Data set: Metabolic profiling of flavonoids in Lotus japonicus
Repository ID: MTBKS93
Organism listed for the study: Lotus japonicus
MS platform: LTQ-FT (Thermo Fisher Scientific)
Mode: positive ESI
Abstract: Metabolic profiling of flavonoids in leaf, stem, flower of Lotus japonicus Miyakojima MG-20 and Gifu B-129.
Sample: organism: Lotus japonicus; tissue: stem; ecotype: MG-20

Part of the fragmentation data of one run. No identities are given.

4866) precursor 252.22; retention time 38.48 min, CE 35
175.10 4
206.38 13
207.09 100
208.19 9
210.99 12

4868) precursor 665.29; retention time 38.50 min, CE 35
615.12 8
647.07 100

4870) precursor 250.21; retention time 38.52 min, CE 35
101.03 6
115.01 33
117.02 10
173.00 100
174.03 10
174.98 8
230.87 5

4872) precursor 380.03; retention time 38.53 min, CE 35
309.97 25
310.97 41
311.98 100
313.06 12

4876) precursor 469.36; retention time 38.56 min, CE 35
235.22 29
270.98 12
291.11 7
297.09 5
423.00 6
424.31 8
438.07 100
449.98 6
450.98 11
452.12 21

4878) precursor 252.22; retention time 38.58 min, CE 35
207.01 100
208.09 8
211.04 14

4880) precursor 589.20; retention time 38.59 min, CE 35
175.16 4
251.29 5
279.20 6
291.18 15
311.11 49
323.11 100
324.10 8
341.03 24
571.18 4

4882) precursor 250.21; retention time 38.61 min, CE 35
101.01 6
114.95 32
117.00 13
173.00 100
174.09 10
175.04 7
230.94 5

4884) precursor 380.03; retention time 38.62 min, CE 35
310.02 18
311.06 53
312.02 100
312.97 14

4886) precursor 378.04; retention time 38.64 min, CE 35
307.94 5
309.11 20
309.93 100
310.92 14

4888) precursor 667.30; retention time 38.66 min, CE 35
452.21 15
478.09 9
495.95 10
510.11 88
511.18 21
599.15 6
617.17 9
631.18 7
635.18 100
636.23 34

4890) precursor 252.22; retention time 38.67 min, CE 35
175.12 4
207.05 100
208.12 10
211.12 7

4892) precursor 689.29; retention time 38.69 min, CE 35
657.21 100
658.26 33

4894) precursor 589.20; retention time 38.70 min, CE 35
291.11 12
311.15 56
323.18 94
335.13 10
341.11 18
401.11 13
505.16 10
523.12 24
541.15 26
559.07 100

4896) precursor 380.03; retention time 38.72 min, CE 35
310.00 16
311.08 54
312.01 100
313.05 12

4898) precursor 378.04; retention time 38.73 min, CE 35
308.03 4
309.12 19
309.94 100
310.88 14

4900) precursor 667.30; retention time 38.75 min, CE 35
452.21 15
478.11 10
496.03 9
510.06 85
511.11 21
599.14 5
617.21 8
631.10 7
635.20 100
636.31 33

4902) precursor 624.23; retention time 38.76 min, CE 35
311.25 8
323.19 7
361.06 7
506.68 20
523.03 11
541.11 15
558.97 73
560.15 8
588.80 100
589.86 9

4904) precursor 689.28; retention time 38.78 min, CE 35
657.25 100
658.30 35

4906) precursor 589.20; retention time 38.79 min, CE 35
311.12 30
323.17 32
335.16 8
401.19 9
419.16 5
505.08 10
523.12 24
541.04 25
559.01 100
560.11 9

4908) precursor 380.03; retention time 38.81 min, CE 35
309.96 14
310.94 44
311.95 100
312.91 15

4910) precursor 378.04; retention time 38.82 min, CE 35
308.15 6
309.26 28
309.95 100
310.90 15

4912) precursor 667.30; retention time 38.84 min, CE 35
452.19 13
478.09 11
495.98 7
510.16 75
511.26 18
599.16 5
617.26 7
631.19 8
635.17 100
636.21 30

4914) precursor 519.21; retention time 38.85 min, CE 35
215.10 4
233.13 10
251.09 19
307.23 5
325.25 52
343.04 100
367.06 7
427.12 8
483.18 11
501.06 52

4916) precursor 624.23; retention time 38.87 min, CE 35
311.12 10
323.14 6
506.74 7
523.05 12
541.06 16
559.03 72
560.07 9
588.84 100
589.99 12

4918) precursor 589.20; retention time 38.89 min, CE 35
311.15 30
323.27 33
335.23 6
347.22 6
365.15 5
401.20 9
505.07 11
523.09 25
541.07 27
559.00 100

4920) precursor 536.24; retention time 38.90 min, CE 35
325.09 8
342.96 27
501.05 19
518.75 100

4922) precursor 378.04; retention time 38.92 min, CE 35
307.98 6
309.16 23
309.96 100
311.05 14

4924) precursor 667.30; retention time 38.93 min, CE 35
452.20 12
478.09 11
495.96 11
510.13 71
511.16 20
607.12 5
617.19 6
631.20 7
635.20 100
636.20 30

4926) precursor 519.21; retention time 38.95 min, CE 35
209.06 4
232.99 10
251.05 16
307.18 5
325.13 66
343.03 100
367.19 6
427.20 8
483.08 18
501.07 88

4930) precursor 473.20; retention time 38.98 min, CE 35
149.17 9
166.91 8
179.09 11
189.22 5
207.08 42
225.10 100
436.71 8
437.32 5
454.45 7
455.20 22

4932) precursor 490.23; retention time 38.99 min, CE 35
151.08 5
179.10 19
207.10 100
225.04 64
231.03 5
436.83 14
454.54 7
455.18 20
472.22 20
472.88 41

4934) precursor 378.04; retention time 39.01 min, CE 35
307.93 5
309.15 22
309.94 100
311.01 13

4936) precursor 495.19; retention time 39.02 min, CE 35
245.14 7
271.15 6
289.18 35
409.21 21
451.21 100
452.31 26

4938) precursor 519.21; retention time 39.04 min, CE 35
207.18 5
233.09 6
251.08 12
325.09 61
343.00 60
427.16 7
473.39 4
483.23 16
501.01 100

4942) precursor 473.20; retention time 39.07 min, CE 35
149.21 7
166.99 8
179.21 14
207.03 34
225.05 100
314.98 4
436.97 13
454.98 24

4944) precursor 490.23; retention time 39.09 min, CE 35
151.15 7
179.09 19
207.06 100
224.98 64
231.04 7
249.00 6
436.92 14
455.08 21
472.12 11
472.82 54

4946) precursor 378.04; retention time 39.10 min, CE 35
307.96 5
309.21 27
309.98 100
310.99 11

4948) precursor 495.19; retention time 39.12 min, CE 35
245.22 8
271.10 8
289.10 33
409.17 20
433.19 5
451.18 100
452.29 23

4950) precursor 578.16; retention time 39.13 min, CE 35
298.01 100
367.26 20
426.91 19
433.07 24
492.96 16
535.82 55
536.82 88
547.30 13
549.06 15
549.89 13

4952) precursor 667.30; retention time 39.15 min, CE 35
452.20 11
510.06 10
617.23 4
635.18 100
636.35 33
648.12 7

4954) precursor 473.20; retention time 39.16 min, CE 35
149.12 8
167.02 11
179.08 12
207.09 37
225.01 100
315.10 5
436.88 14
454.37 5
455.05 22

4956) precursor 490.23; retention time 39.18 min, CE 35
151.15 7
179.11 18
207.09 100
225.06 68
231.04 7
315.08 5
436.94 18
454.96 22
472.14 11
472.81 47

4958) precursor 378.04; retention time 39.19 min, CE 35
308.00 5
309.20 29
309.96 100
310.91 14

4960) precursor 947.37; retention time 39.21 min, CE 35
475.20 6
635.44 16
665.74 6
667.18 100
722.56 11
829.85 6
904.41 6
913.01 12
927.41 13
928.31 8

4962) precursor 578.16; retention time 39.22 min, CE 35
297.88 100
367.22 89
433.06 44
535.82 44
536.76 22
547.44 31
549.59 43
560.15 21
561.35 22
570.06 26

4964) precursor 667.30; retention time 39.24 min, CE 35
452.23 11
495.95 5
510.10 10
617.16 5
635.16 100
636.29 31

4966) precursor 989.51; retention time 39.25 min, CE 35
425.39 11
453.29 64
471.18 100
615.33 36
629.21 29
633.16 60
647.06 12
650.83 18
791.01 19
827.03 31

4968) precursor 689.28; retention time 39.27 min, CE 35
657.28 100
658.28 31

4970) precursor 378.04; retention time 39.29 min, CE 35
308.02 5
309.23 23
310.00 100
310.99 13

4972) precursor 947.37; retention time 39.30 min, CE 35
592.35 23
666.95 100
722.33 32
739.58 17
749.60 23
769.28 19
771.30 23
772.54 18
913.10 24
930.43 19

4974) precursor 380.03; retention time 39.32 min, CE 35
309.95 23
310.93 44
311.93 100
312.93 13

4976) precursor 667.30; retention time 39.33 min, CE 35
452.21 10
510.10 11
617.18 4
635.18 100
636.23 31

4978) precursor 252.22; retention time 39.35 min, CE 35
175.19 5
207.09 100
208.13 12
211.08 12

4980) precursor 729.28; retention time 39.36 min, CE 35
307.17 32
339.15 85
351.18 16
368.85 38
572.06 22
588.17 16
637.06 20
669.02 27
697.12 100
698.17 37

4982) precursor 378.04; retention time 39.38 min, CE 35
308.02 6
309.21 26
310.01 100
310.95 14

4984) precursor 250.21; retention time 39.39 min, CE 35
101.01 5
115.00 31
117.06 11
173.04 100
174.04 11
174.96 7
230.99 5

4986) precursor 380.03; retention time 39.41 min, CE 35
310.01 15
311.02 39
312.00 100
312.98 12

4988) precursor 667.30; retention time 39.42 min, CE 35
452.18 11
510.12 11
617.28 4
635.15 100
636.15 28
646.51 5

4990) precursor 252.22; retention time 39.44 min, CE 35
175.02 6
207.05 100
208.11 9
211.01 12

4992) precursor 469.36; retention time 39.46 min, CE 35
235.28 54
305.05 33
306.07 100
423.12 25
438.25 36
450.46 22
451.13 57
452.45 87
454.36 27
458.50 33

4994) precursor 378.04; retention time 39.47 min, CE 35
308.02 4
309.13 20
309.95 100
310.92 11

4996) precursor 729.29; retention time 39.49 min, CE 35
339.20 66
368.91 27
414.94 35
540.12 34
572.08 80
637.09 27
669.13 42
693.12 70
697.14 100
698.20 63

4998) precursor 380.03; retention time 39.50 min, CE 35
309.93 16
310.94 43
311.95 100
312.99 10

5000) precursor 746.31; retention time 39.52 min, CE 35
517.20 4
535.08 20
693.37 4
711.10 100

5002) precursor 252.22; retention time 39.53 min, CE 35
175.24 5
207.10 100
208.09 10
211.09 10

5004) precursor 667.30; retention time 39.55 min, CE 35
452.22 12
453.24 5
478.23 7
496.01 7
510.19 27
511.22 6
591.17 5
617.18 8
635.17 100
636.20 29

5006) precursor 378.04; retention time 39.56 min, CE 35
307.95 4
309.13 21
309.93 100
310.91 13

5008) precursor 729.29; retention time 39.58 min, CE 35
414.97 55
416.14 15
540.17 15
572.08 30
662.36 11
663.07 23
692.85 100
693.89 22
697.12 32
698.17 11

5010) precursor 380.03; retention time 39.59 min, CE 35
310.01 15
310.95 41
311.95 100
313.02 10

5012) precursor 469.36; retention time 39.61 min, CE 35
235.15 83
297.23 33
379.47 32
422.80 47
425.10 49
450.36 52
451.15 100
452.20 78
453.01 44
458.82 34

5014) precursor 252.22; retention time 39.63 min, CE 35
174.98 6
207.10 100
208.07 9
210.91 12

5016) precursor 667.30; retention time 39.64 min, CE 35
452.27 16
453.33 4
478.15 9
495.99 8
510.12 32
511.16 8
591.17 4
617.16 10
635.23 100
636.22 32

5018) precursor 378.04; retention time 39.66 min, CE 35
308.13 7
309.13 19
309.94 100
310.91 14

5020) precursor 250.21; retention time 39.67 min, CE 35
100.99 7
114.94 33
117.02 14
172.99 100
174.03 13
175.05 7
231.06 6

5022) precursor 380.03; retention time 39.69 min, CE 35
310.00 21
311.03 42
311.99 100
313.02 12

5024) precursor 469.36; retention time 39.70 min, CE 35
235.25 50
315.05 45
423.15 25
425.15 48
439.20 48
450.34 57
451.08 100
452.07 35
453.12 38
460.29 26

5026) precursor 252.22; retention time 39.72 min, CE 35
175.15 5
207.10 100
208.08 9
211.00 7

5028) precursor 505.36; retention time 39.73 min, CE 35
257.17 71
271.32 66
371.30 37
383.08 76
416.11 30
459.12 56
460.17 33
486.11 79
487.14 100
488.29 58

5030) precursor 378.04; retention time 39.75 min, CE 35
308.06 5
309.22 26
309.99 100
310.94 16

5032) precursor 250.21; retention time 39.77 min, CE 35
100.99 7
114.92 32
117.09 10
173.01 100
174.08 10
174.98 9
230.94 5

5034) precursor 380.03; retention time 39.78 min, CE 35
309.98 21
311.01 46
311.97 100
313.06 13

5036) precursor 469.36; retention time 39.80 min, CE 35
235.22 100
306.87 30
423.12 45
424.20 35
425.13 34
450.27 51
451.19 64
452.28 54
453.34 30
458.49 37

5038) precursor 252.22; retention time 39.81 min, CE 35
175.08 6
207.11 100
208.12 11
210.91 6

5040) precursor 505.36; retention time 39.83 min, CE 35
257.24 32
271.22 13
329.27 8
383.20 27
459.14 13
461.16 26
486.08 24
487.13 100
488.13 29
488.99 8

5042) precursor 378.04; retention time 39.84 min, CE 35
307.99 4
309.08 20
309.95 100
310.98 14

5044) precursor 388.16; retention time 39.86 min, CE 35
127.12 11
213.10 24
230.89 51
248.30 11
248.98 29
317.07 10
334.98 100
336.15 10
352.79 19
371.17 23

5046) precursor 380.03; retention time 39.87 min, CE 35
309.98 15
310.99 41
311.97 100
312.97 11

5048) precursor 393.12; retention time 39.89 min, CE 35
307.21 6
349.13 100
350.11 16

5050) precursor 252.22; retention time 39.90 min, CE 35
175.21 5
207.03 100
208.15 8

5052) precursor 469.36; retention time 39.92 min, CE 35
235.28 100
408.89 54
423.04 35
424.18 42
425.25 60
432.98 75
450.17 45
451.15 93
451.94 52
452.84 62

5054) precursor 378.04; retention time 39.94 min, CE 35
308.06 5
309.22 26
309.99 100
310.94 14
360.10 4

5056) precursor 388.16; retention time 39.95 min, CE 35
127.06 10
213.11 26
230.92 59
232.14 7
248.39 12
249.03 22
317.00 10
334.99 100
336.11 17
352.84 21

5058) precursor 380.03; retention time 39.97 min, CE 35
310.02 16
311.02 41
311.97 100
312.96 11
361.17 5

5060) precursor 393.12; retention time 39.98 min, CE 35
307.21 6
349.13 100
350.16 15

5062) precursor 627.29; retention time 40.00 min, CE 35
257.05 21
285.23 59
315.08 43
439.97 15
446.73 57
447.33 91
464.94 26
607.31 42
608.47 35
609.17 100

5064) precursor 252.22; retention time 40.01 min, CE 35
175.02 5
207.04 100
208.05 11

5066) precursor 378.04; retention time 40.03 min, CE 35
308.00 5
309.22 22
310.01 100
311.01 14
360.14 13

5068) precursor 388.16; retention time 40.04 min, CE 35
127.07 11
213.21 26
230.94 67
248.14 8
249.02 24
317.05 11
335.00 100
336.00 12
352.77 24
371.12 10

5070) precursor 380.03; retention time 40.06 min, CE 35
175.18 4
309.99 26
310.98 41
311.95 100
313.04 11
360.06 12
361.13 9
